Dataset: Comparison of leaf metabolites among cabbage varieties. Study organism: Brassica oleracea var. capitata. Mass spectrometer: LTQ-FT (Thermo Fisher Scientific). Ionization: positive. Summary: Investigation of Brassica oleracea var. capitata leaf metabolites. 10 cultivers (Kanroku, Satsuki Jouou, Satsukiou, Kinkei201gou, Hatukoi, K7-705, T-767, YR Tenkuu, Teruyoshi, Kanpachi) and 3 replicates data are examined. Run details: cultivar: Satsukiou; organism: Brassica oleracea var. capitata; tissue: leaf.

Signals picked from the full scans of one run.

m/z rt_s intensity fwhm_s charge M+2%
1089.522 3161 9.3e3 14 - -
1107.675 3163 1.5e4 110 - -
377.047 3163 1.1e4 20 - -
638.498 3163 6.9e3 8 - -
1371.382 3164 2.1e4 102 - -
777.234 3164 7.9e3 29 - -
235.165 3166 1.3e4 17 - -
725.337 3166 6.2e3 11 - -
1101.768 3166 5.6e3 11 - -
1088.518 3167 1.3e4 20 - -
1125.543 3167 8.1e3 24 - -
716.523 3167 7.7e3 21 - -
1444.405 3169 1.3e4 20 - -
1118.765 3169 7.1e3 20 - -
1085.695 3169 7.0e3 14 - -
811.374 3170 9.9e3 15 - -
309.991 3170 6.1e3 38 - -
308.000 3172 4.2e4 11 - -
817.660 3172 3.1e4 58 - -
1121.642 3172 2.5e4 38 - -
726.378 3173 1.8e4 32 - -
1293.757 3173 1.4e4 60 - -
726.391 3173 1.3e4 89 - -
1021.768 3173 1.1e4 6 - -
309.997 3175 2.6e4 17 - -
1382.400 3175 1.1e4 27 - -
378.018 3176 1.7e4 25 - -
783.466 3176 1.5e4 9 - -
430.371 3176 1.5e4 53 - -
1372.382 3176 1.1e4 15 - -
378.049 3176 1.1e4 26 - -
852.250 3176 9.0e3 12 - -
704.210 3176 9.0e3 45 - -
702.214 3178 3.9e4 127 - -
778.511 3178 2.8e4 8 - -
376.021 3178 2.1e4 37 - -
1384.400 3178 1.2e4 34 - -
802.561 3178 8.3e3 9 - -
724.459 3178 7.8e3 31 - -
397.383 3178 7.0e3 23 - -
810.436 3178 6.9e3 15 - -
1140.737 3178 5.9e3 17 - -
738.507 3179 1.5e4 74 - -
497.111 3179 1.5e4 31 - -
816.640 3179 1.1e4 52 - -
555.175 3181 1.3e4 12 - -
740.522 3181 9.6e3 17 - -
796.593 3181 8.9e3 11 - -
703.213 3182 1.6e4 132 - -
728.366 3184 2.2e4 70 - -
494.120 3184 1.1e4 47 - -
609.238 3184 1.1e4 24 - -
359.751 3184 1.0e4 11 - -
1114.727 3184 1.0e4 14 - -
926.270 3184 7.9e3 20 - -
1123.825 3184 7.9e3 31 - -
1143.660 3184 7.0e3 14 - -
1383.400 3185 1.6e4 20 - -
495.098 3185 5.8e3 12 - -
609.269 3187 1.9e4 22 - -
539.629 3187 1.5e4 33 - -
1065.637 3187 1.2e4 27 - -
496.117 3187 1.1e4 51 - -
1090.515 3187 7.4e3 11 - -
726.326 3188 2.8e4 101 - -
1219.780 3188 1.1e4 30 - -
810.940 3188 8.2e3 17 - -
381.027 3188 5.8e3 14 - -
308.000 3190 3.8e4 22 - -
1123.534 3190 3.1e4 95 - -
376.051 3190 1.0e4 27 - -
726.300 3191 7.8e3 29 - -
378.049 3191 7.4e3 31 - -
382.037 3191 6.7e3 45 - -
1146.325 3193 7.5e3 11 - -
726.481 3193 5.6e3 13 - -
1140.698 3195 1.1e4 35 - -
235.165 3196 2.7e4 30 - -
1126.605 3196 8.1e3 6 - -
727.397 3196 6.8e3 45 - -
810.437 3198 1.1e4 67 - -
378.018 3199 1.7e4 13 - -
628.499 3199 1.4e4 63 - -
266.232 3199 1.2e4 66 - -
1125.539 3199 7.7e3 11 - -
376.017 3199 7.3e3 6 - -
309.997 3201 3.0e4 32 - -
1316.743 3201 1.4e4 35 - -
1124.794 3201 1.2e4 22 - -
852.249 3201 7.7e3 43 - -
1319.768 3203 1.2e4 46 - -
610.307 3203 6.4e3 19 - -
725.495 3204 2.9e4 97 - -
1382.399 3204 1.2e4 22 - -
1121.733 3204 9.4e3 99 - -
728.510 3204 9.2e3 9 - -
597.486 3204 6.5e3 13 - -
630.190 3204 6.1e3 8 - -
308.000 3206 3.7e4 10 - -
1142.661 3206 1.9e4 136 - -
